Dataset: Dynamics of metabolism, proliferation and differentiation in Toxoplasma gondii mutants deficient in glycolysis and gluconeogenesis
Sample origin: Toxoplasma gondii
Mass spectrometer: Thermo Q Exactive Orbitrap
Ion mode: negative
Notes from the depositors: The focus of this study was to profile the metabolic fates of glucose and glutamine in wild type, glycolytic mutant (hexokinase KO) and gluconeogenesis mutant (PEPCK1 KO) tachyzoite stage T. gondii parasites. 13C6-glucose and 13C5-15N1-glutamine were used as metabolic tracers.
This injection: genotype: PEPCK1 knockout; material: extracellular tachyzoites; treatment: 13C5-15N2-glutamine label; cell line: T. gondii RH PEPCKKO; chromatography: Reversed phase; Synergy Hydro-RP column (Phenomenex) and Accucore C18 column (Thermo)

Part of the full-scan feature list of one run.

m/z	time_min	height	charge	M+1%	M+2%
240.855	2.65	7.3e4	-	-	-
104.024	2.66	2.2e5	-	-	-
112.998	2.66	6.1e4	-	-	-
136.909	2.68	3.0e5	-	-	-
349.013	2.81	6.2e4	-	-	-
225.897	2.94	2.1e5	-	-	-
197.902	2.94	7.7e4	-	-	-
440.133	3.05	8.3e4	-	-	-
112.998	3.13	6.9e4	-	-	-
284.114	3.18	8.5e4	-	-	-
303.914	3.35	7.1e4	-	-	-
300.157	3.36	8.5e4	-	-	-
342.167	3.48	1.0e5	-	-	-
165.018	3.58	1.8e5	-	-	-
145.086	3.62	2.5e5	-	-	-
240.855	3.64	8.5e4	-	-	-
346.162	3.67	2.4e5	1	12	-
197.807	3.77	1.0e5	-	-	-
287.125	3.82	2.4e5	-	-	-
301.141	3.82	1.9e5	1	17	-
247.962	3.82	6.4e4	-	-	-
275.880	3.83	7.8e4	-	-	-
112.998	3.83	6.2e4	-	-	-
360.178	3.85	2.1e5	1	20	-
316.151	3.92	1.5e5	-	-	-
136.909	3.93	2.8e5	-	-	-
326.172	3.93	1.1e5	-	-	-
111.019	3.94	1.6e5	-	-	-
261.124	3.95	6.4e4	-	-	-
111.019	4.00	2.3e5	-	-	-
301.141	4.20	1.4e5	-	-	-
123.901	4.23	1.1e5	-	-	-
330.167	4.28	6.6e4	-	-	-
215.075	4.30	7.5e4	-	-	-
197.807	4.31	1.2e5	-	-	-
146.960	4.34	2.0e5	-	-	-
284.114	4.35	9.3e4	-	-	-
112.998	4.46	6.6e4	-	-	-
116.024	4.51	7.8e4	-	-	-
158.081	4.53	9.5e4	-	-	-
243.135	4.66	1.7e5	1	17	-
261.124	4.66	1.1e5	1	22	-
112.998	4.72	6.5e4	-	-	-
307.856	4.91	9.3e4	-	-	-
178.903	4.91	7.3e4	-	-	-
186.113	4.95	6.8e4	-	-	-
112.998	5.09	6.5e4	-	-	-
171.026	5.10	9.7e4	-	-	-
195.810	5.11	9.6e4	-	-	-
240.855	5.11	7.4e4	-	-	-
112.998	5.15	6.1e4	-	-	-
150.030	5.23	9.6e4	-	-	-
321.109	5.23	7.4e4	-	-	-
209.045	5.26	1.1e5	-	-	-
225.796	5.26	6.4e4	-	-	-
112.998	5.29	6.5e4	-	-	-
239.903	5.35	6.1e4	-	-	-
238.858	5.46	1.2e5	-	-	-
123.901	5.46	9.7e4	-	-	-
289.123	5.51	1.2e5	-	-	-
356.183	5.53	2.7e5	-	-	-
112.998	5.55	6.7e4	-	-	-
154.918	5.57	2.1e5	-	-	-
219.087	5.57	6.0e4	-	-	-
206.972	5.65	1.9e5	-	-	-
180.912	5.66	1.0e5	-	-	-
154.897	5.69	1.0e5	-	-	-
207.012	5.69	9.0e4	-	-	-
112.998	5.69	6.5e4	-	-	-
238.871	5.69	6.5e4	-	-	-
163.003	5.79	7.7e4	-	-	-
285.909	5.86	9.7e4	-	-	-
340.188	5.98	1.7e5	-	-	-
209.045	6.00	6.4e4	-	-	-
112.998	6.02	6.1e4	-	-	-
326.830	6.10	7.6e4	-	-	-
112.998	6.11	6.0e4	-	-	-
112.998	6.21	6.4e4	-	-	-
311.223	6.27	6.1e4	-	-	-
128.877	6.43	3.4e5	-	-	-
146.960	6.43	2.5e5	-	-	-
336.859	6.43	1.5e5	-	-	-
240.929	6.43	6.4e4	-	-	-
112.998	6.46	6.9e4	-	-	-
123.901	6.46	9.8e4	-	-	-
197.807	6.46	8.0e4	-	-	-
388.874	6.48	2.1e5	-	-	-
112.998	6.55	6.3e4	-	-	-
112.998	6.60	8.3e4	-	-	-
267.072	6.63	6.9e4	-	-	-
128.877	6.68	3.2e5	-	-	-
112.998	6.71	7.3e4	-	-	-
215.075	6.85	7.0e4	-	-	-
186.855	6.98	1.0e5	-	-	-
128.877	7.09	3.3e5	-	-	-
195.810	7.12	6.9e4	-	-	-
123.901	7.12	1.2e5	-	-	-
146.960	7.13	2.6e5	-	-	-
310.858	7.22	2.0e5	-	-	-
278.045	7.24	9.9e4	-	-	-
332.998	7.26	6.4e4	-	-	-
128.877	7.31	2.9e5	-	-	-
178.977	7.35	2.1e5	-	-	-
232.764	7.37	6.5e4	-	-	-
112.998	7.41	6.9e4	-	-	-
128.877	7.49	3.2e5	-	-	-
161.875	7.51	8.5e4	-	-	-
248.887	7.65	2.2e5	-	-	-
223.798	7.76	1.9e5	-	-	-
221.800	7.76	1.4e5	-	-	-
225.796	7.76	9.2e4	-	-	-
332.860	7.77	6.8e4	-	-	-
176.900	7.77	6.2e4	-	-	-
275.114	7.89	7.3e4	-	-	-
250.884	7.89	7.0e4	-	-	-
146.960	7.95	2.7e5	-	-	-
256.955	8.01	1.0e5	-	-	-
164.947	8.01	3.0e5	-	-	-
103.919	8.01	7.0e4	-	-	-
196.884	8.02	2.1e5	-	-	-
226.918	8.02	2.0e5	-	-	-
154.918	8.02	2.0e5	-	-	-
254.917	8.02	1.2e5	-	-	-
123.945	8.02	3.1e5	-	-	-
186.929	8.02	2.4e5	-	-	-
248.900	8.02	2.0e5	-	-	-
264.872	8.02	1.3e5	-	-	-
316.887	8.02	9.1e4	-	-	-
254.844	8.03	6.6e4	-	-	-
112.998	8.03	1.0e5	-	-	-
128.877	8.12	2.9e5	-	-	-
197.807	8.19	6.1e4	-	-	-
303.138	8.24	1.8e5	1	18	-
197.807	8.32	8.0e4	-	-	-
112.998	8.34	7.5e4	-	-	-
112.998	8.43	6.6e4	-	-	-
129.018	8.45	3.5e5	-	-	-
215.075	8.45	8.1e4	-	-	-
182.896	8.46	3.1e5	-	-	-
112.998	8.49	6.5e4	-	-	-
174.864	8.50	1.0e5	-	-	-
112.998	8.59	7.8e4	-	-	-
145.086	8.71	3.1e5	-	-	-
209.079	8.76	1.8e5	-	-	-
188.100	8.76	2.3e5	-	-	-
277.067	8.76	7.2e4	-	-	-
514.821	8.79	6.5e4	-	-	-
271.050	8.80	6.4e4	-	-	-
131.034	8.86	3.0e5	-	-	-
158.846	8.97	2.9e5	-	-	-
197.807	8.97	6.4e4	-	-	-
404.847	9.02	6.7e4	-	-	-
180.861	9.03	1.3e5	-	-	-
446.833	9.06	9.5e4	-	-	-
173.024	9.07	8.9e4	-	-	-
137.023	9.09	3.5e5	1	8	-
243.124	9.10	8.5e4	-	-	-
390.240	9.17	6.5e4	-	-	-
123.901	9.23	1.3e5	-	-	-
240.855	9.23	7.9e4	-	-	-
215.075	9.23	6.3e4	-	-	-
159.878	9.26	1.3e5	-	-	-
337.123	9.28	1.1e5	-	-	-
112.998	9.36	1.1e5	-	-	-
128.877	9.40	3.5e5	-	-	-
316.875	9.49	2.2e5	-	-	-
112.998	9.50	8.8e4	-	-	-
214.144	9.53	6.9e4	-	-	-
158.071	9.58	1.4e5	-	-	-
146.960	9.65	2.7e5	-	-	-
134.874	9.66	1.6e5	-	-	-
178.864	9.66	1.1e5	-	-	-
221.800	9.68	2.1e5	-	-	-
219.087	9.68	7.2e4	-	-	-
203.092	9.68	6.1e4	-	-	-
138.906	9.69	1.3e5	-	-	-
174.828	9.72	3.1e5	-	-	-
173.830	9.72	8.4e4	-	-	-
299.096	9.74	1.4e5	-	-	-
123.901	9.78	1.4e5	-	-	-
380.843	9.81	6.1e4	-	-	-
144.942	9.81	9.2e4	-	-	-
320.172	9.85	1.2e5	-	-	-
310.143	9.87	1.1e5	-	-	-
128.877	9.88	3.5e5	-	-	-
294.982	9.88	8.2e4	-	-	-
130.874	9.88	6.7e4	-	-	-
230.986	9.89	8.8e4	-	-	-
147.065	9.90	2.8e5	-	-	-
578.161	9.90	1.9e5	1	32	-
112.998	9.90	8.7e4	-	-	-
171.833	9.91	7.7e4	-	-	-
130.050	9.91	7.2e4	-	-	-
312.855	9.92	7.8e4	-	-	-
318.872	9.93	8.8e4	-	-	-
197.889	9.93	6.7e4	-	-	-
112.998	9.99	7.9e4	-	-	-
191.932	10.01	8.4e4	-	-	-
340.071	10.02	2.0e5	1	21	-
408.059	10.02	8.8e4	-	-	-
330.043	10.03	9.7e4	-	-	-
294.066	10.03	8.1e4	-	-	-
361.151	10.04	1.0e5	-	-	-
241.108	10.05	8.5e4	-	-	-
222.042	10.10	8.8e4	-	-	-
151.039	10.10	2.3e5	-	-	-
112.998	10.11	8.2e4	-	-	-
268.048	10.12	1.3e5	-	-	-
136.871	10.13	1.9e5	-	-	-
384.863	10.15	1.8e5	-	-	-
374.255	10.15	8.3e4	-	-	-
141.867	10.15	8.1e4	-	-	-
258.086	10.16	6.3e4	-	-	-
247.007	10.18	7.7e4	-	-	-
378.845	10.19	1.4e5	-	-	-
472.834	10.22	8.3e4	-	-	-
394.891	10.28	2.7e5	-	-	-
328.904	10.28	7.6e4	-	-	-
215.075	10.30	1.0e5	-	-	-
385.066	10.30	6.7e4	-	-	-
228.160	10.31	2.5e5	1	17	-
393.098	10.31	1.7e5	1	25	-
461.086	10.31	1.5e5	-	-	-
347.092	10.31	7.1e4	-	-	-
383.069	10.32	1.2e5	-	-	-
251.092	10.33	2.2e5	-	-	-
112.998	10.35	8.9e4	-	-	-
146.960	10.36	3.1e5	-	-	-
130.983	10.36	1.1e5	-	-	-
141.020	10.36	7.7e4	-	-	-
205.071	10.38	7.4e4	-	-	-
452.850	10.38	7.1e4	-	-	-
456.862	10.42	1.4e5	-	-	-
304.915	10.43	3.0e5	-	-	-
313.112	10.43	1.5e5	-	-	-
188.932	10.44	1.7e5	-	-	-
150.946	10.44	9.4e4	-	-	-
223.798	10.44	3.3e5	-	-	-
225.796	10.44	1.7e5	-	-	-
216.087	10.47	6.3e4	-	-	-
112.998	10.47	9.5e4	-	-	-
369.240	10.47	8.6e4	-	-	-
440.889	10.49	1.1e5	-	-	-
213.113	10.49	1.4e5	-	-	-
194.924	10.49	8.9e4	-	-	-
253.108	10.49	6.1e4	-	-	-
227.793	10.50	6.3e4	-	-	-
288.937	10.52	1.1e5	-	-	-
112.998	10.54	8.0e4	-	-	-
128.877	10.55	3.2e5	-	-	-
102.948	10.56	7.2e4	-	-	-
112.998	10.58	7.3e4	-	-	-
179.902	10.60	6.8e4	-	-	-
183.004	10.63	6.4e4	-	-	-
164.034	10.68	6.9e4	-	-	-
112.998	10.72	9.7e4	-	-	-
172.940	10.73	7.2e4	-	-	-
146.960	10.74	3.5e5	-	-	-
191.946	10.75	1.3e5	-	-	-
198.922	10.75	8.5e4	-	-	-
237.111	10.80	1.5e5	-	-	-
305.099	10.80	6.3e4	-	-	-
283.155	10.81	6.0e4	-	-	-
271.098	10.81	8.9e4	-	-	-
347.244	10.85	1.2e5	-	-	-
197.963	10.86	1.0e5	-	-	-
779.208	10.88	6.4e4	-	-	-
213.015	10.90	1.0e5	-	-	-
219.042	10.91	1.8e5	-	-	-
183.848	10.91	1.8e5	-	-	-
185.845	10.91	1.0e5	-	-	-
403.153	10.91	6.6e4	-	-	-
413.182	10.92	1.2e5	-	-	-
280.983	10.92	1.2e5	-	-	-
128.974	10.92	1.1e5	-	-	-
165.891	10.93	6.0e4	-	-	-
344.979	10.94	2.7e5	-	-	-
333.192	10.94	2.0e5	-	-	-
225.149	10.94	1.5e5	-	-	-
379.198	10.94	6.8e4	-	-	-
372.134	10.97	6.6e4	-	-	-
189.076	10.97	6.3e4	-	-	-
374.834	10.97	6.7e4	-	-	-
447.188	10.97	1.8e5	1	21	-
280.150	10.97	6.3e4	-	-	-
310.164	10.98	2.4e5	-	-	-
278.153	10.98	1.7e5	-	-	-
300.135	10.98	9.9e4	-	-	-
378.152	10.98	7.8e4	-	-	-
330.237	10.98	1.0e5	-	-	-
371.206	10.99	8.9e4	-	-	-
397.221	11.00	8.2e4	-	-	-
528.276	11.01	1.5e5	-	-	-
401.088	11.01	1.1e5	-	-	-
223.097	11.01	8.5e4	-	-	-
469.096	11.02	1.8e5	-	-	-
459.067	11.02	9.1e4	-	-	-
537.084	11.03	1.1e5	1	40	-
513.102	11.03	1.9e5	1	29	-
503.074	11.03	9.7e4	-	-	-
470.097	11.03	6.4e4	-	-	-
247.082	11.04	6.1e4	-	-	-
283.155	11.04	6.9e4	-	-	-
227.071	11.05	9.7e4	-	-	-
152.034	11.06	1.5e5	-	-	-
374.907	11.06	9.4e4	-	-	-
112.998	11.11	9.6e4	-	-	-
237.091	11.11	8.6e4	-	-	-
138.859	11.11	2.2e5	-	-	-
296.890	11.11	9.2e4	-	-	-
362.874	11.11	6.5e4	-	-	-
161.035	11.12	7.9e4	-	-	-
138.868	11.12	6.5e4	-	-	-
215.009	11.18	1.2e5	-	-	-
401.088	11.19	1.5e5	-	-	-
126.978	11.19	1.2e5	-	-	-
711.221	11.20	2.1e5	-	-	-
209.045	11.20	7.0e4	-	-	-
243.124	11.20	6.5e4	-	-	-
195.066	11.22	1.1e5	-	-	-
362.941	11.23	6.6e4	-	-	-
227.129	11.25	3.3e5	1	18	-
361.177	11.25	1.9e5	-	-	-
429.164	11.26	7.5e4	-	-	-
363.174	11.26	6.2e4	-	-	-
439.193	11.27	1.3e5	-	-	-
158.081	11.27	1.1e5	-	-	-
433.176	11.27	1.0e5	-	-	-
403.143	11.27	8.3e4	-	-	-
501.164	11.28	6.7e4	-	-	-
154.932	11.28	6.2e4	-	-	-
431.229	11.30	1.4e5	1	23	-
226.966	11.34	2.3e5	-	-	-
353.234	11.34	8.6e4	-	-	-
189.931	11.35	1.9e5	-	-	-
112.998	11.35	9.1e4	-	-	-
462.879	11.36	8.8e4	-	-	-
332.093	11.37	1.1e5	-	-	-
112.998	11.41	9.9e4	-	-	-
179.071	11.43	1.2e5	-	-	-
128.958	11.48	1.1e5	-	-	-
129.975	11.49	1.6e5	-	-	-
251.126	11.49	8.6e4	-	-	-
269.140	11.49	8.5e4	-	-	-
233.103	11.50	1.6e5	-	-	-
160.069	11.50	7.4e4	-	-	-
303.145	11.50	6.5e4	-	-	-
161.045	11.51	1.7e5	-	-	-
245.065	11.51	6.7e4	-	-	-
219.042	11.57	8.9e4	-	-	-
246.805	11.58	9.2e4	-	-	-
244.807	11.58	9.0e4	-	-	-
227.793	11.58	7.7e4	-	-	-
333.113	11.58	7.6e4	-	-	-
329.234	11.59	1.8e5	-	-	-
160.975	11.59	1.4e5	-	-	-
341.197	11.59	6.4e4	-	-	-
232.915	11.62	3.1e5	-	-	-
148.949	11.62	2.0e5	-	-	-
267.072	11.62	8.4e4	-	-	-
257.919	11.63	6.5e4	-	-	-
200.119	11.63	6.8e4	-	-	-
463.162	11.65	1.0e5	1	45	-
241.144	11.65	8.7e4	-	-	-
327.218	11.65	1.5e5	-	-	-
533.225	11.66	1.6e5	1	30	-
211.061	11.67	6.3e4	-	-	-
327.164	11.67	8.9e4	-	-	-
112.998	11.67	8.3e4	-	-	-
247.082	11.67	6.3e4	-	-	-
457.088	11.67	6.1e4	-	-	-
159.978	11.69	1.2e5	-	-	-
251.129	11.70	6.3e4	-	-	-
446.906	11.71	1.3e5	-	-	-
449.151	11.71	8.0e4	-	-	-
176.959	11.71	8.5e4	-	-	-
330.980	11.71	7.6e4	-	-	-
394.976	11.72	3.2e5	1	11	-
145.941	11.72	1.0e5	-	-	-
253.144	11.72	7.0e4	-	-	-
221.082	11.73	2.5e5	-	-	-
294.953	11.73	1.2e5	-	-	-
308.916	11.73	7.6e4	-	-	-
289.069	11.73	7.3e4	-	-	-
386.860	11.74	6.7e4	-	-	-
341.095	11.76	3.3e5	1	24	36
351.124	11.77	1.8e5	1	23	-
419.112	11.77	6.4e4	-	-	-
387.287	11.80	3.4e5	1	20	-
292.871	11.80	6.2e4	-	-	-
228.903	11.80	6.1e4	-	-	-
154.898	11.80	1.4e5	-	-	-
436.878	11.80	9.0e4	-	-	-
178.957	11.80	8.7e4	-	-	-
249.113	11.80	7.0e4	-	-	-
175.959	11.82	2.1e5	-	-	-
294.886	11.83	7.1e4	-	-	-
112.998	11.83	9.6e4	-	-	-
317.233	11.84	1.8e5	-	-	-
302.899	11.85	9.5e4	-	-	-
